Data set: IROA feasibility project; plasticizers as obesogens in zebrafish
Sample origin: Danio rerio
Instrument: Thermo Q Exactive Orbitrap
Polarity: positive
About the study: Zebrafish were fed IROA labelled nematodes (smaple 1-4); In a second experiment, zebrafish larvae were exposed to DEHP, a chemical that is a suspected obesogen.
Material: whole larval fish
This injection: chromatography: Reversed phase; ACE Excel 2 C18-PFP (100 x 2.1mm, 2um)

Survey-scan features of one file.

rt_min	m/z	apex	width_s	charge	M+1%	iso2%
0.06	140.057	3.6e5	1	-	-	-
0.06	125.082	1.6e5	1	-	-	-
0.06	246.861	2.6e5	1	-	-	-
0.06	139.123	2.2e5	1	-	-	-
0.06	121.966	2.1e5	1	-	-	-
0.06	288.891	2.5e5	1	-	-	-
0.06	338.342	2.3e5	1	-	-	-
0.06	165.113	1.5e5	1	-	-	-
0.06	145.971	1.1e5	1	-	-	-
0.06	87.506	1.0e5	1	-	-	-
0.06	143.081	1.8e5	1	-	-	-
0.06	250.177	1.4e5	1	-	-	-
0.06	125.071	1.1e5	1	-	-	-
0.07	117.139	3.6e5	1	-	-	-
0.07	91.008	3.0e5	1	-	-	-
0.07	102.508	2.7e5	1	-	-	-
0.07	132.531	2.5e5	1	-	-	-
0.07	185.982	2.4e5	1	-	-	-
0.07	92.503	1.9e5	1	-	-	-
0.07	201.991	1.9e5	1	-	-	-
0.07	142.991	1.7e5	1	-	-	-
0.07	116.107	1.6e5	1	-	-	-
0.07	119.517	1.5e5	1	-	-	-
0.07	116.082	9.7e4	1	-	-	-
0.07	130.097	9.7e4	1	-	-	-
0.07	97.076	9.2e4	1	-	-	-
0.07	70.991	9.2e4	1	-	-	-
0.07	96.972	8.6e4	1	-	-	-
0.07	103.086	7.9e4	1	-	-	-
0.07	105.021	7.7e4	1	-	-	-
0.07	118.028	4.8e4	1	-	-	-
0.07	152.995	3.6e5	1	-	-	-
0.07	104.030	3.5e5	1	-	-	-
0.07	259.893	3.4e5	1	-	-	-
0.07	168.988	3.4e5	1	-	-	-
0.07	137.987	3.4e5	1	-	-	-
0.07	234.956	3.2e5	1	-	-	-
0.07	96.961	3.1e5	1	-	-	-
0.07	114.964	3.1e5	1	-	-	-
0.07	127.961	3.0e5	1	-	-	-
0.07	119.025	3.0e5	1	-	-	-
0.07	193.929	3.0e5	1	-	-	-
0.07	86.506	3.0e5	1	-	-	-
0.07	91.006	2.9e5	1	-	-	-
0.07	157.973	2.7e5	1	-	-	-
0.07	72.937	2.6e5	1	-	-	-
0.07	136.468	2.5e5	1	-	-	-
0.07	329.916	2.5e5	1	-	-	-
0.07	104.512	2.5e5	1	-	-	-
0.07	163.490	2.4e5	1	-	-	-
0.07	100.032	2.3e5	1	-	-	-
0.07	129.979	2.2e5	1	-	-	-
0.07	289.890	2.2e5	1	-	-	-
0.07	79.997	2.2e5	1	-	-	-
0.07	72.081	2.0e5	1	-	-	-
0.07	130.533	2.0e5	1	-	-	-
0.07	78.500	2.0e5	1	-	-	-
0.07	226.012	2.0e5	1	-	-	-
0.07	96.514	2.0e5	1	-	-	-
0.07	138.495	1.8e5	1	-	-	-
0.07	113.518	1.8e5	1	-	-	-
0.07	108.015	1.8e5	1	-	-	-
0.07	91.024	1.7e5	1	-	-	-
0.07	117.959	1.7e5	1	-	-	-
0.07	119.523	1.7e5	1	-	-	-
0.07	196.017	1.6e5	1	-	-	-
0.07	160.964	1.5e5	1	-	-	-
0.07	230.890	7.6e4	1	-	-	-
0.07	123.044	6.0e4	1	-	-	-
0.07	215.070	5.5e4	1	-	-	-
0.07	208.039	5.4e4	5	-	-	-
0.07	95.044	4.7e4	3	-	-	-
0.07	190.978	4.6e4	1	-	-	-
0.07	166.475	4.4e4	1	-	-	-
0.07	119.013	3.4e5	2	-	-	-
0.07	147.970	2.5e5	1	-	-	-
0.07	130.522	2.4e5	2	-	-	-
0.07	126.988	1.3e5	1	-	-	-
0.07	132.475	8.4e4	1	-	-	-
0.07	161.003	7.3e4	15	-	-	-
0.07	162.002	7.2e4	5	-	-	-
0.08	149.988	1.4e5	1	-	-	-
0.08	169.998	1.4e5	3	-	-	-
0.08	85.076	1.2e5	2	-	-	-
0.08	129.066	1.0e5	8	-	-	-
0.08	118.984	5.1e4	2	-	-	-
0.08	117.934	5.0e4	8	-	-	-
0.08	121.971	4.2e4	7	-	-	-
0.08	195.993	1.6e5	4	-	-	-
0.08	223.987	1.4e5	4	1	15	-
0.08	167.998	1.3e5	2	-	-	-
0.08	128.971	1.2e5	2	-	-	-
0.08	226.974	9.4e4	3	-	-	-
0.08	75.055	9.4e4	7	-	-	-
0.08	125.529	7.2e4	2	-	-	-
0.08	208.943	4.7e4	2	-	-	-
0.09	126.972	1.3e5	3	-	-	-
0.09	115.050	1.0e5	13	-	-	-
0.09	128.950	8.3e4	18	-	-	-
0.09	184.485	4.5e4	4	-	-	-
